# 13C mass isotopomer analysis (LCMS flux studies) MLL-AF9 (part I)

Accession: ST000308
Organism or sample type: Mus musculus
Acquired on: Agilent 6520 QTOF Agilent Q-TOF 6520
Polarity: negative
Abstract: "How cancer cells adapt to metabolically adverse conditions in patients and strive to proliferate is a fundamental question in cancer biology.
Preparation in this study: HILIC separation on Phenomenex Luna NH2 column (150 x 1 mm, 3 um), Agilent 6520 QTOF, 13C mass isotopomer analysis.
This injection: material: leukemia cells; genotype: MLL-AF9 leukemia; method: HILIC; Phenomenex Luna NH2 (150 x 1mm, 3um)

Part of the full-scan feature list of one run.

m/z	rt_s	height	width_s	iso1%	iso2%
310.900	725	1.3e3	70	-	-
364.888	726	1.4e3	55	-	-
522.109	729	1.4e3	14	-	-
380.904	729	1.2e3	128	-	-
389.124	729	1.2e3	12	-	-
306.071	729	1.2e3	10	-	-
313.907	732	2.3e3	123	-	-
285.097	732	1.2e3	11	-	-
148.861	733	1.3e3	9	-	-
198.953	734	2.2e3	138	-	-
507.208	734	1.3e3	10	-	-
287.911	737	1.2e3	27	-	-
330.080	738	2.1e3	96	-	-
136.935	739	2.4e3	86	-	-
283.068	740	3.4e3	9	-	-
285.091	740	1.7e3	8	-	-
324.092	740	1.4e3	10	-	-
174.954	740	1.3e3	35	-	-
151.028	741	1.4e3	10	-	-
276.048	741	1.3e3	31	-	-
289.062	742	1.6e3	16	-	-
284.070	742	1.6e3	10	-	-
821.590	742	1.5e3	14	-	-
288.059	743	3.5e3	5	-	-
197.806	743	1.5e3	118	-	-
391.023	743	1.3e3	13	-	-
290.065	743	1.2e3	15	-	-
335.902	744	1.5e3	38	-	-
613.395	744	1.2e3	15	-	-
329.921	746	2.1e3	140	-	-
267.072	747	3.0e3	9	-	-
465.150	747	2.0e3	6	-	-
331.103	748	2.6e3	48	-	-
329.092	749	2.4e3	95	-	-
472.243	749	1.2e3	10	-	-
233.924	750	3.3e3	99	-	-
196.903	750	1.7e3	108	-	-
770.537	750	1.6e3	94	-	-
310.901	750	1.3e3	37	-	-
292.891	751	1.8e3	37	-	-
356.993	752	1.7e3	58	-	-
316.061	752	1.5e3	18	-	-
326.035	752	1.5e3	47	-	-
515.279	753	1.5e3	60	-	-
820.574	754	3.1e3	217	51	-
522.113	754	1.5e3	20	-	-
579.078	754	1.4e3	45	-	-
470.253	755	1.9e3	78	-	-
124.014	756	1.8e3	8	-	-
209.933	757	1.7e3	26	-	-
369.239	757	1.3e3	36	-	-
585.361	758	1.5e3	15	-	-
231.062	758	1.3e3	35	-	-
327.031	759	2.8e3	48	-	-
822.573	759	1.6e3	73	-	-
332.096	759	1.2e3	15	-	-
249.030	760	5.2e3	22	-	-
174.106	760	3.8e3	36	-	-
209.079	760	2.9e3	38	-	-
317.097	760	1.6e3	7	-	-
316.065	760	1.3e3	8	-	-
235.180	760	1.2e3	138	-	-
390.127	761	1.4e3	42	-	-
389.124	761	1.3e3	35	-	-
211.077	762	1.5e3	31	-	-
303.076	762	1.4e3	18	-	-
174.953	762	1.3e3	12	-	-
345.089	763	3.9e3	83	-	-
276.931	763	3.5e3	141	-	-
470.257	764	1.9e3	22	-	-
415.177	764	1.4e3	30	-	-
192.957	765	2.5e3	86	-	-
214.913	765	2.1e3	127	-	-
465.142	765	1.9e3	8	-	-
821.581	765	1.7e3	50	-	-
399.051	766	1.9e3	80	-	-
529.285	766	1.3e3	38	-	-
335.900	767	1.5e3	21	-	-
431.175	767	1.3e3	33	-	-
673.482	767	1.3e3	21	-	-
311.910	769	2.4e3	109	-	-
285.097	769	1.3e3	76	-	-
234.922	770	3.1e3	95	-	-
372.134	770	1.3e3	45	-	-
159.844	771	3.0e3	42	-	-
161.841	771	2.7e3	53	-	-
197.808	771	1.9e3	12	-	-
173.957	771	1.6e3	64	-	-
144.869	772	4.6e3	93	-	-
288.909	772	3.3e3	59	-	-
388.130	772	2.5e3	29	-	-
195.038	772	1.9e3	19	-	-
148.863	772	1.8e3	67	-	-
337.898	772	1.8e3	48	-	-
270.938	772	1.4e3	29	-	-
210.931	773	5.1e3	47	-	-
146.866	773	4.2e3	76	-	-
314.905	773	3.8e3	158	-	-
822.571	773	1.5e3	55	38	-
338.896	773	1.2e3	49	-	-
522.109	775	1.6e3	21	-	-
638.223	775	1.2e3	9	28	-
248.042	776	1.3e3	10	-	-
276.048	777	1.4e3	11	-	-
580.258	777	1.4e3	51	-	-
445.127	777	1.2e3	5	-	-
674.200	778	1.5e3	88	33	-
271.156	778	1.4e3	66	-	-
211.969	780	3.3e3	11	-	-
213.968	780	1.6e3	8	-	-
71.014	781	4.5e3	8	-	-
303.021	781	4.2e3	6	-	-
309.030	781	3.2e3	8	-	-
207.951	781	2.8e3	8	-	-
154.010	781	2.7e3	10	-	-
891.606	782	2.6e3	8	56	35
117.010	782	2.4e3	9	-	-
116.011	782	1.6e3	9	-	-
317.033	785	2.9e3	5	-	-
221.969	788	3.1e3	15	-	-
170.032	788	1.9e3	13	-	-
103.058	788	1.3e3	10	-	-
355.034	789	2.0e3	13	18	-
225.985	790	4.8e3	16	-	-
359.043	791	3.7e3	11	21	24
905.619	791	2.7e3	12	57	39
522.063	791	1.3e3	6	-	-
188.001	792	2.0e3	12	20	-
244.012	792	1.7e3	10	-	-
208.009	792	1.6e3	12	-	-
319.091	792	1.2e3	10	-	-
227.984	794	2.0e3	13	-	-
465.149	800	1.9e3	8	-	-
505.066	800	1.9e3	11	-	-
787.531	801	2.8e3	204	-	-
399.048	801	2.0e3	9	-	-
327.032	802	3.2e3	40	-	-
326.034	802	1.8e3	40	-	-
515.151	802	1.6e3	60	-	-
390.130	802	1.6e3	30	-	-
445.132	802	1.4e3	41	-	-
159.842	803	1.9e3	13	-	-
406.156	803	1.2e3	73	-	-
345.088	804	4.4e3	71	-	-
329.919	804	1.3e3	15	-	-
159.844	805	1.4e3	10	-	-
579.065	806	1.7e3	11	-	-
635.227	807	4.2e3	27	-	-
261.054	807	1.8e3	21	-	-
317.096	807	1.7e3	10	-	-
503.269	807	1.6e3	13	-	-
198.951	807	1.3e3	15	-	-
543.063	808	4.8e3	10	-	-
576.029	808	4.3e3	10	44	59
720.059	808	3.9e3	9	43	55
444.132	808	3.6e3	80	-	-
662.100	808	3.3e3	10	52	29
698.078	808	1.7e3	9	59	65
544.067	809	4.6e3	10	-	-
388.130	809	2.8e3	72	-	-
197.806	809	1.9e3	76	-	-
517.267	809	1.3e3	21	-	-
580.052	809	1.3e3	7	-	-
545.063	810	4.0e3	10	41	-
271.097	810	1.4e3	15	-	-
401.045	810	1.2e3	23	-	-
487.098	811	2.5e3	9	26	-
399.051	811	2.1e3	77	-	-
547.081	811	2.0e3	8	-	-
474.083	811	1.5e3	11	49	-
174.991	811	1.3e3	12	-	-
473.083	812	5.3e3	8	22	14
527.085	812	2.2e3	8	-	-
271.101	812	2.1e3	8	-	-
465.142	812	2.1e3	10	-	-
428.025	812	2.0e3	9	-	-
376.120	812	1.5e3	7	-	-
486.243	812	1.5e3	9	-	-
527.276	812	1.2e3	20	-	-
503.267	813	1.8e3	12	-	-
502.250	813	1.3e3	25	-	-
260.022	814	2.5e3	9	-	-
522.111	814	1.8e3	69	-	-
488.261	814	1.4e3	19	-	-
415.172	816	1.2e3	13	-	-
147.048	816	1.2e3	11	-	-
317.099	817	1.7e3	11	-	-
276.049	817	1.3e3	30	-	-
311.910	818	1.8e3	22	-	-
444.237	818	1.5e3	7	-	-
333.104	818	1.2e3	17	-	-
274.051	819	3.2e3	72	-	-
234.922	819	2.8e3	17	-	-
367.242	820	2.3e3	79	-	-
199.804	821	1.2e3	125	-	-
174.954	822	2.2e3	54	-	-
673.482	822	1.2e3	56	-	-
515.279	823	2.2e3	70	-	-
380.905	823	1.6e3	25	-	-
488.269	824	1.2e3	10	-	-
